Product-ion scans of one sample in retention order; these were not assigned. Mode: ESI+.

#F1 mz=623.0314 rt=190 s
289.9333  5
290.9157  4
331.9445  7
351.9518  6
393.9635  18
413.9703  11
415.9667  14
455.9830  16
475.9897  18
477.9849  30
540.0041  84
541.0048  10
558.0152  29
623.0317  100

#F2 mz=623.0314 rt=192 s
125.9683  4
269.9247  5
289.9313  6
291.9279  4
331.9432  12
349.9549  4
351.9522  7
353.9477  4
393.9640  22
395.9622  4
413.9707  12
415.9673  12
455.9832  18
457.9800  6
475.9892  19
477.9858  31
540.0031  100
541.0068  10
558.0153  29
623.0317  98

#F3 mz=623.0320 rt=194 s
289.9307  5
331.9432  9
351.9501  6
393.9634  18
413.9694  12
415.9675  9
455.9818  16
457.9785  5
475.9908  18
477.9846  31
540.0040  88
541.0073  7
558.0158  29
623.0311  100

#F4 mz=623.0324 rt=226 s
289.9307  7
331.9444  12
351.9530  8
353.9478  4
393.9642  23
413.9704  15
415.9654  13
455.9838  19
457.9785  6
475.9897  19
477.9857  36
540.0051  93
541.0051  11
558.0154  33
623.0325  100

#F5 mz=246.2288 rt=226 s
70.0346  7
84.9289  4
88.0481  12
98.9613  3
102.0630  7
106.0601  12
163.1285  4
202.2003  4
228.2177  23
246.2288  100

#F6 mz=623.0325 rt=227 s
125.9677  4
269.9250  4
289.9334  5
290.9167  5
331.9439  9
333.9392  5
351.9505  8
353.9484  4
393.9639  26
413.9679  14
415.9670  15
455.9832  20
457.9776  6
475.9902  21
477.9861  37
478.9859  4
540.0046  96
541.0065  10
558.0155  32
623.0320  100

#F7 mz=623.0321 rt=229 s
287.9360  4
289.9327  5
291.9267  5
331.9434  11
333.9393  4
351.9521  9
373.9555  4
393.9640  23
413.9719  15
415.9672  10
455.9830  16
457.9818  4
475.9894  19
477.9847  32
540.0042  93
541.0057  11
558.0156  28
623.0318  100

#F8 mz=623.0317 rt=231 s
289.9308  6
331.9451  9
351.9524  6
353.9469  5
393.9642  18
395.9594  4
413.9720  11
415.9662  12
455.9835  17
457.9787  6
475.9891  17
477.9857  34
478.9837  4
540.0054  93
541.0081  9
558.0162  27
559.0182  4
623.0319  100

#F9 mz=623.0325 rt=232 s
269.9245  4
289.9309  6
290.9164  4
291.9267  4
331.9455  11
333.9409  4
351.9525  7
353.9468  5
393.9629  21
395.9599  4
413.9714  11
415.9675  12
455.9841  17
457.9789  6
475.9898  20
477.9852  35
540.0040  87
541.0066  10
558.0139  31
623.0319  100

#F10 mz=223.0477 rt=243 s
73.0185  17
97.9417  13
148.9988  19
159.0415  14
164.9615  15
167.0146  15
189.0051  16
190.9833  88
207.0153  76
208.9941  100
210.9905  29

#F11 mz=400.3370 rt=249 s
67.0228  2
88.0852  4
95.0590  3
126.1038  6
130.0993  14
144.1131  3
145.1177  2
182.1725  9
200.1838  100
201.1878  12
202.1858  3
400.3315  3

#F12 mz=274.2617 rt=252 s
70.0344  2
85.0729  1
88.0478  8
102.0648  4
106.0603  8
212.2215  1
230.2316  4
256.2500  16
257.2544  3
274.2614  100

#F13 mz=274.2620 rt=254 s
70.0357  5
81.0403  1
88.0466  8
99.0181  1
102.0651  8
106.0608  9
128.9638  1
212.2213  2
230.2320  3
233.1236  1
256.2502  22
274.2612  100

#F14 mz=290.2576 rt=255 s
74.0307  2
88.0478  20
89.0499  1
118.0610  10
122.0567  3
228.2184  1
242.2338  100
243.2368  12
244.2407  1
272.2455  3
290.2571  43

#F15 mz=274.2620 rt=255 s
70.0354  7
86.0293  3
123.0936  3
212.2204  4
230.2290  4
254.2362  3
256.2503  29
274.2622  100

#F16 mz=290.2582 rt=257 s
88.0471  33
95.0223  7
116.0462  33
151.0900  26
202.0817  5
242.2324  100
243.2362  15
272.2538  7
288.2385  10
290.2564  47

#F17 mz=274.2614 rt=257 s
70.0343  5
84.9318  2
85.0723  2
86.0318  7
88.0464  4
100.0489  16
106.0603  9
118.0622  3
170.0302  2
224.2197  2
246.0367  2
254.2344  100
255.2390  16
256.2506  5
257.2575  3
272.2468  17
274.2617  51

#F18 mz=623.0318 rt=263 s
269.9256  4
289.9307  5
331.9431  10
351.9513  6
353.9461  4
393.9645  18
413.9710  12
415.9664  11
455.9833  17
457.9777  5
475.9890  18
477.9859  35
478.9828  4
540.0043  85
541.0087  11
558.0139  31
623.0317  100

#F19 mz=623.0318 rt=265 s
289.9323  6
290.9135  5
291.9274  4
331.9426  9
351.9498  7
353.9445  4
393.9641  19
413.9723  9
415.9658  12
455.9830  16
457.9814  5
475.9901  18
477.9858  30
540.0040  82
541.0069  9
558.0165  23
623.0311  100

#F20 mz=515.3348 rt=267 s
77.0071  5
95.0576  9
109.0750  6
137.0737  6
161.0746  6
171.0621  6
172.0655  9
179.0891  18
185.1151  5
295.1971  13
305.1763  7
309.1777  6
323.1906  61
324.1921  34
326.1786  6
327.1853  26
328.1897  7
341.2016  100
342.2053  26
343.2009  7
415.2924  8
479.3116  5

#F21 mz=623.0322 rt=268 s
269.9247  5
287.9366  5
289.9309  6
290.9159  4
331.9439  12
333.9397  4
351.9515  10
353.9456  4
373.9550  4
393.9643  24
395.9596  5
413.9706  14
415.9669  14
455.9836  17
457.9788  6
475.9902  22
477.9856  35
478.9792  5
540.0043  97
541.0073  11
558.0152  31
623.0309  100

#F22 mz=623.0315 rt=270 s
269.9232  4
287.9366  4
289.9310  6
290.9142  4
329.9474  5
331.9442  11
333.9397  4
351.9544  8
353.9459  5
373.9580  4
393.9637  23
395.9602  5
413.9713  13
415.9678  13
455.9843  18
457.9823  6
475.9903  22
477.9854  33
540.0042  94
541.0063  10
558.0152  31
623.0313  100

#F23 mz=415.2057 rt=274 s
104.0354  7
119.0613  100
120.0632  17
135.0581  11
188.9912  5

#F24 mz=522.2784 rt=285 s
88.0106  15
95.0589  10
98.9576  9
106.0235  5
109.0764  5
123.0937  5
133.0777  7
135.0953  4
137.1094  5
147.0964  4
149.1107  6
154.9888  15
173.0017  17
175.1292  4
245.2069  6
263.2251  8
337.2646  100
338.2672  28
339.2772  4
350.2620  10
351.2645  10
417.2308  4

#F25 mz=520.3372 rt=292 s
86.0672  4
104.0810  28
105.0836  4
124.9754  5
184.0546  100
185.0584  8
258.0970  6
337.2654  6
369.1842  3
397.2039  2
502.3274  7
503.3283  2
520.3405  16

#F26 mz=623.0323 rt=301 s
289.9304  5
291.9268  4
331.9445  10
351.9520  5
353.9454  4
373.9578  4
393.9648  17
413.9695  12
415.9665  11
455.9831  18
457.9785  5
475.9910  16
477.9855  29
540.0046  84
541.0085  9
558.0162  23
559.0180  4
623.0323  100

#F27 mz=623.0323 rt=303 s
289.9308  5
331.9442  7
351.9509  7
353.9481  4
393.9644  17
413.9722  8
415.9677  8
455.9825  15
457.9807  5
475.9892  16
477.9858  29
540.0040  81
541.0062  9
558.0157  25
623.0310  100

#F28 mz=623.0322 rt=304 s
269.9256  4
287.9351  4
289.9308  5
291.9276  4
331.9447  9
351.9511  8
353.9469  5
393.9629  19
413.9702  11
415.9669  11
455.9837  19
457.9786  6
475.9882  17
477.9854  32
540.0037  83
541.0068  9
558.0136  30
623.0323  100

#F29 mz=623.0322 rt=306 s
289.9305  7
290.9173  5
311.9362  4
331.9443  13
351.9521  9
353.9473  5
393.9636  23
413.9698  14
415.9671  11
455.9828  19
457.9810  6
475.9900  22
477.9857  33
478.9813  4
540.0037  91
541.0047  11
558.0143  31
623.0320  100

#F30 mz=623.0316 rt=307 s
287.9357  4
289.9300  7
290.9166  4
331.9435  8
333.9385  4
351.9510  9
393.9630  18
395.9622  5
413.9714  11
415.9645  14
455.9826  15
457.9783  5
475.9898  17
477.9848  35
540.0040  86
541.0076  9
558.0150  28
623.0309  100

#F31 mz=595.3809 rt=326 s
298.9664  4
595.3813  100

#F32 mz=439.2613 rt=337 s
154.9744  5
176.0511  5
437.1832  12
439.2613  100

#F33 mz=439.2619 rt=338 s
256.9203  5
309.1584  5
437.1877  21
439.2595  100

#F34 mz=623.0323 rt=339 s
289.9300  5
290.9151  4
331.9426  8
349.9566  4
351.9509  7
393.9630  16
413.9721  9
415.9680  12
455.9839  14
457.9813  4
475.9905  17
477.9874  31
540.0044  76
541.0060  9
558.0146  23
623.0320  100

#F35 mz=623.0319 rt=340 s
289.9320  4
331.9438  7
351.9510  6
393.9638  18
395.9563  4
413.9720  11
415.9662  11
455.9842  16
475.9884  21
477.9863  31
540.0052  83
541.0055  8
558.0147  26
623.0323  100

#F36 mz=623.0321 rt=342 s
125.9673  3
247.9178  4
269.9256  4
287.9357  4
289.9323  7
290.9160  4
311.9364  4
331.9453  11
351.9504  7
353.9463  4
373.9557  4
393.9653  16
413.9696  11
415.9656  12
455.9830  17
457.9775  5
475.9902  17
477.9846  34
540.0041  86
541.0074  8
558.0144  26
623.0323  100

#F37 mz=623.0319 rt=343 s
289.9299  6
291.9252  4
331.9438  9
351.9503  8
393.9634  18
395.9584  4
413.9711  11
415.9667  11
455.9832  19
457.9821  6
475.9891  19
477.9852  35
540.0043  86
541.0026  8
558.0153  29
559.0153  4
623.0313  100

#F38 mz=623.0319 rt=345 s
289.9326  5
290.9165  4
291.9265  4
331.9440  9
333.9401  4
351.9510  7
353.9474  4
393.9627  17
395.9604  4
413.9702  13
415.9660  13
455.9820  18
457.9784  5
475.9884  19
477.9853  31
540.0042  89
541.0066  10
558.0140  28
623.0316  100

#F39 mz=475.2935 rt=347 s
134.9820  5
192.9910  4
244.9214  5
251.0332  100
252.0355  23
269.0394  5
307.0980  95
308.1052  26
363.1647  87
364.1660  22
365.1699  5
419.2284  10
473.3391  8

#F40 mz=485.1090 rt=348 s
184.0588  4
485.1084  100

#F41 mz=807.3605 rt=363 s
135.0186  32
136.0258  1
153.0307  2
184.0543  2
203.0914  3
247.0801  84
248.0844  12
249.0858  3
315.1389  2
359.1384  100
360.1408  29
361.1424  2
471.1937  53
472.2000  19
473.2057  2
583.2545  20
584.2538  11
585.2531  3
695.3045  17
696.3076  10
697.3074  2
807.3587  55

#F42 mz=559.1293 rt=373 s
225.0251  2
301.0395  2
357.0580  2
379.6577  2
559.1301  100

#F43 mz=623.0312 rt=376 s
269.9244  4
287.9348  4
289.9338  6
290.9135  5
291.9258  4
331.9451  11
333.9402  4
351.9505  8
352.9383  4
393.9633  18
413.9702  11
415.9667  11
455.9834  16
457.9789  7
475.9887  17
477.9848  34
540.0046  89
541.0068  9
558.0145  27
559.0215  4
623.0313  100

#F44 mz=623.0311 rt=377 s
269.9250  4
289.9316  5
309.9389  4
329.9477  4
331.9453  12
351.9542  11
373.9579  4
393.9633  21
395.9605  4
413.9708  14
415.9645  10
455.9842  15
457.9795  6
475.9903  18
477.9841  34
540.0040  94
541.0056  12
558.0156  31
559.0172  4
623.0316  100

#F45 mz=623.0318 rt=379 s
289.9334  5
331.9435  10
351.9495  5
393.9633  17
413.9704  11
415.9667  13
455.9846  15
457.9781  4
475.9904  14
477.9847  29
540.0040  83
541.0046  10
558.0142  26
623.0312  100

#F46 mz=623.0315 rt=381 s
269.9231  4
289.9308  4
291.9257  5
292.9117  4
329.9484  4
331.9424  10
351.9533  6
373.9554  3
393.9641  19
395.9622  4
413.9712  11
415.9665  11
455.9820  19
457.9805  6
475.9894  15
477.9846  33
478.9962  4
540.0045  82
541.0046  11
558.0160  30
623.0312  100

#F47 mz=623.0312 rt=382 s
289.9328  6
329.9504  4
331.9441  10
351.9510  7
353.9471  5
373.9559  5
393.9642  18
413.9721  13
415.9656  11
455.9821  19
457.9787  5
475.9889  19
477.9846  31
540.0035  89
541.0070  11
558.0146  27
623.0318  100

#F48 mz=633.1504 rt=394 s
140.0458  3
201.1061  3
357.0525  3
361.0173  3
633.1504  100

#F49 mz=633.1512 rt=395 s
176.0483  1
192.9916  1
193.0659  1
223.0464  1
224.0403  1
286.9952  1
357.0643  1
373.0884  1
631.4185  1
631.4518  1
633.1506  100

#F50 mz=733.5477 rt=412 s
123.0913  2
184.8701  2
437.1921  2
474.3800  2
733.5465  100

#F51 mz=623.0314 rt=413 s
269.9228  5
289.9307  7
329.9497  5
331.9463  10
333.9395  5
351.9540  5
353.9448  5
393.9641  19
395.9622  4
413.9692  13
415.9651  12
455.9832  18
457.9780  6
475.9906  16
477.9861  29
478.9810  4
540.0039  91
541.0054  12
558.0167  22
623.0319  100

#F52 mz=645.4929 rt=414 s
80.9206  2
123.0179  2
137.0324  2
184.8725  2
231.0828  2
585.4968  2
645.4907  100

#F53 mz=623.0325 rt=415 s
287.9343  4
289.9321  6
290.9147  5
291.9283  4
331.9431  8
351.9490  10
353.9454  6
373.9562  4
393.9624  15
395.9610  4
413.9717  11
415.9656  12
455.9816  19
457.9763  5
475.9888  19
477.9842  33
540.0043  92
541.0071  12
558.0142  30
559.0173  4
623.0326  100

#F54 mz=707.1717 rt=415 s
73.0156  1
176.0473  2
184.8738  3
184.9599  1
284.8016  1
301.0449  1
355.0611  2
357.0564  3
431.0809  1
551.3403  2
613.4836  1
705.4325  1
705.4924  2
707.1727  100

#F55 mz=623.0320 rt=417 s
269.9244  4
289.9312  5
291.9256  4
331.9456  9
351.9510  9
353.9482  4
373.9515  4
393.9639  21
395.9567  4
413.9700  11
415.9655  13
455.9813  16
457.9755  4
475.9892  23
477.9867  34
540.0043  94
541.0070  12
558.0145  30
623.0319  100

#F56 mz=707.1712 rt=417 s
162.0290  2
176.0462  6
187.1323  2
225.0443  2
343.0161  2
357.0613  2
607.4009  3
663.4590  2
705.4915  2
707.1702  100

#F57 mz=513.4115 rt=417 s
176.0083  4
176.0441  5
184.8709  7
184.9598  4
205.0516  4
245.1352  8
256.2487  12
283.2541  12
513.4109  100

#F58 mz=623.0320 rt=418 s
269.9230  4
289.9324  6
290.9142  5
331.9424  9
351.9513  6
353.9466  4
393.9640  18
395.9584  6
413.9698  13
415.9683  13
455.9832  15
475.9915  18
477.9847  32
540.0034  100
541.0085  9
558.0153  33
623.0315  100

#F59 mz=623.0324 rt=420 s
269.9242  5
289.9301  6
290.9178  4
331.9460  8
351.9537  7
353.9469  4
393.9630  18
413.9692  14
415.9631  9
455.9823  18
475.9905  15
477.9847  30
478.9911  4
540.0035  92
541.0067  9
558.0148  32
623.0331  100

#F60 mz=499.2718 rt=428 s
122.0702  6
135.0934  9
162.0291  6
176.0451  11
184.8703  8
192.9868  5
203.0947  5
283.1398  6
346.9673  6
497.2749  10
497.3796  9
499.2726  100

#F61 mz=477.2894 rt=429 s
80.9190  5
95.0233  5
253.0296  100
254.0333  5
271.0418  9
309.0955  64
310.0966  7
363.1679  8
365.1616  40
366.1585  7
474.3470  9
475.3376  5

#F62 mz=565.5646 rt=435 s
105.0430  3
133.9923  3
162.0239  2
165.0027  3
176.0441  3
235.0534  3
281.2834  17
282.2675  99
283.2715  28
284.2799  4
299.2945  27
300.2950  7
309.3151  25
310.3003  100
311.3033  26
312.3127  3
327.3281  37
328.3289  3
563.3622  5
565.5670  4

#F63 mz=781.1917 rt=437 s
95.0575  1
176.0434  2
184.0554  6
190.8828  2
246.8295  1
286.9926  2
299.0516  4
300.0538  1
301.0494  2
355.0627  4
356.0652  2
357.0511  1
371.0219  1
372.0883  2
373.0852  2
429.0828  1
588.5590  2
777.5709  2
778.5865  1
779.5281  2
779.5638  2
781.1907  100

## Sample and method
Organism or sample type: Ischnoderma resinosum
Instrument: impact HD
Study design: Wild mushroom fruiting bodies collected at a regional mushroom festival were profiled by untargeted LC-MS/MS to catalogue their metabolites. Samples are many different species with no treatment groups; blanks and QC runs are included.
This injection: extract: methanol; material: mushroom fruiting body tissue; setting: wild collected, mushroom festival, rural
Data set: Mount Pisgah Mushrooms 2019 Samples
Tags: Mushrooms, Mount Pisgah
Accession: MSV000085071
